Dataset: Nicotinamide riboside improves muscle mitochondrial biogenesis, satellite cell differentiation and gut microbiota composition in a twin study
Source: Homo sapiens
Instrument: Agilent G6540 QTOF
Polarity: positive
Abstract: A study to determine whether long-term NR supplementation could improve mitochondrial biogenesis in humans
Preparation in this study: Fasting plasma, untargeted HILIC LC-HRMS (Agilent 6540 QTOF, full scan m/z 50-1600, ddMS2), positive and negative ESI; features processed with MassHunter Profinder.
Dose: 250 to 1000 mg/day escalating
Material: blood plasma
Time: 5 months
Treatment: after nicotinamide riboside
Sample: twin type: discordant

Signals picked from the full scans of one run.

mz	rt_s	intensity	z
145.985	618	4.7e2	-
178.124	618	4.4e2	-
193.143	619	1.4e3	-
309.229	619	7.6e2	-
266.222	619	4.3e2	-
112.039	620	5.7e2	-
196.155	620	5.4e2	-
117.091	620	4.8e2	-
90.935	620	4.1e2	-
408.368	620	4.1e2	-
115.086	621	5.1e2	-
227.174	621	5.9e2	-
195.185	621	5.3e2	-
193.929	621	4.8e2	-
123.084	623	8.1e2	-
179.128	623	5.7e2	-
125.071	623	4.3e2	-
369.384	623	5.5e2	-
429.406	623	4.3e2	-
709.513	623	4.1e2	-
273.255	624	5.6e2	-
394.165	625	1.2e3	-
178.107	625	6.0e2	-
185.128	625	4.0e2	-
267.177	625	4.0e2	-
141.958	626	1.1e3	-
150.112	626	8.7e2	-
196.151	626	5.8e2	-
468.392	626	4.6e2	-
322.285	626	4.4e2	-
254.160	626	4.0e2	-
614.485	626	3.8e2	-
227.177	626	7.3e2	-
208.133	626	7.2e2	-
166.122	626	4.3e2	-
199.130	627	6.2e2	-
203.064	627	5.8e2	-
419.320	627	5.1e2	-
243.286	627	4.6e2	-
279.159	628	3.8e2	-
139.048	628	5.7e2	-
236.150	628	4.9e2	-
210.164	628	4.3e2	-
350.324	628	3.9e2	-
113.132	629	5.1e2	-
240.179	629	4.7e2	-
155.081	630	4.6e2	-
273.252	630	3.9e2	-
309.227	631	8.9e2	-
226.181	631	6.4e2	-
175.095	631	3.8e2	-
168.123	631	1.9e3	-
165.112	631	8.4e2	-
209.103	631	5.8e2	-
59.049	631	4.5e2	-
537.531	631	4.4e2	-
384.403	632	9.3e2	-
113.070	632	4.1e2	-
413.268	633	4.7e2	-
124.039	633	4.2e2	-
392.288	634	2.3e3	-
288.290	634	1.1e3	-
196.154	634	5.3e2	-
279.159	634	5.5e2	-
237.170	635	1.8e3	-
281.196	635	9.0e2	-
125.071	635	3.8e2	-
119.090	635	1.1e3	-
182.137	635	5.1e2	-
223.118	635	4.1e2	-
298.223	635	4.0e2	-
256.175	637	1.2e3	-
382.380	637	8.2e2	-
393.290	637	5.3e2	-
422.325	637	4.3e2	-
419.315	637	4.0e2	-
132.076	637	4.3e2	-
369.383	637	4.2e2	-
209.138	638	9.2e2	-
196.126	638	9.1e2	-
196.151	638	5.8e2	-
166.122	638	5.3e2	-
213.152	638	4.1e2	-
383.399	639	2.3e3	-
350.324	639	6.1e2	-
114.091	639	4.4e2	-
179.127	639	6.6e2	-
284.207	639	5.0e2	-
286.203	639	4.3e2	-
103.050	639	3.9e2	-
227.174	640	8.3e2	-
225.132	640	6.7e2	-
199.128	640	5.2e2	-
223.154	640	1.5e3	-
295.212	640	1.4e3	-
279.161	640	7.1e2	-
707.491	641	6.8e2	-
218.983	641	4.2e2	-
708.510	642	2.1e3	1
251.185	642	1.1e3	-
276.193	642	7.7e2	-
222.112	642	7.5e2	-
563.470	642	5.9e2	-
226.161	642	5.7e2	-
226.180	642	5.6e2	-
780.636	642	5.3e2	-
781.637	642	4.4e2	1
208.135	642	4.3e2	-
537.535	642	2.2e3	1
145.075	643	5.5e2	-
565.567	643	2.3e3	1
152.100	643	4.4e2	-
742.615	643	4.2e2	-
728.602	643	4.1e2	-
522.597	644	6.6e2	-
593.597	644	6.1e2	-
243.287	644	4.3e2	-
178.108	644	4.2e2	-
584.475	645	7.0e2	-
131.929	645	5.5e2	-
698.597	645	4.3e2	-
172.956	645	5.5e2	-
756.634	645	4.3e2	-
182.138	646	5.9e2	-
117.090	646	4.3e2	-
211.087	646	3.9e2	-
239.085	646	4.2e2	-
297.246	646	3.8e2	-
235.000	647	5.1e2	-
385.352	647	5.1e2	-
150.127	647	4.0e2	-
684.605	647	3.9e2	-
408.371	648	1.1e3	-
409.373	648	5.3e2	-
768.705	649	4.5e2	-
139.047	650	5.4e2	-
469.389	650	5.1e2	-
226.163	650	6.7e2	-
337.327	650	4.5e2	-
700.627	651	9.2e2	-
285.299	651	6.4e2	-
381.340	651	4.6e2	-
234.097	651	4.1e2	-
683.603	652	5.6e2	-
820.736	652	5.6e2	1
385.348	652	4.9e2	-
223.989	652	4.4e2	-
794.720	652	4.0e2	-
848.768	653	5.0e2	-
810.750	653	4.8e2	-
876.801	653	5.6e2	1
808.734	653	4.6e2	1
850.783	653	4.5e2	-
364.308	653	4.3e2	-
218.076	653	4.2e2	-
822.753	654	6.8e2	-
227.168	654	5.2e2	-
796.734	654	4.2e2	-
874.787	654	4.0e2	-
824.766	654	4.1e2	-
209.134	654	4.1e2	-
334.306	655	4.7e2	-
372.278	655	4.6e2	-
255.205	655	3.9e2	-
257.224	656	8.5e2	-
147.055	656	4.3e2	-
256.177	656	3.9e2	-
902.815	657	6.6e2	-
208.168	657	5.0e2	-
462.317	657	4.8e2	-
325.200	658	4.9e2	-
311.183	658	4.8e2	-
290.285	658	4.3e2	-
228.230	658	3.8e2	-
547.402	659	5.5e2	-
137.071	660	8.7e2	-
334.312	660	8.5e2	-
251.184	661	6.3e2	-
178.159	661	4.7e2	-
318.025	661	4.0e2	-
245.195	661	7.4e2	-
429.343	661	7.1e2	-
218.077	661	6.4e2	-
298.047	661	3.8e2	-
214.181	662	9.3e2	-
123.055	662	6.1e2	-
665.457	662	5.2e2	-
708.507	662	4.3e2	-
364.310	662	6.9e2	-
250.180	662	5.3e2	-
213.147	663	6.0e2	-
119.088	663	5.1e2	-
606.385	663	4.6e2	-
256.226	663	4.2e2	-
484.408	664	4.5e2	-
169.086	664	5.1e2	-
372.349	664	5.1e2	-
283.175	664	4.9e2	-
629.500	664	4.1e2	-
746.559	664	4.0e2	-
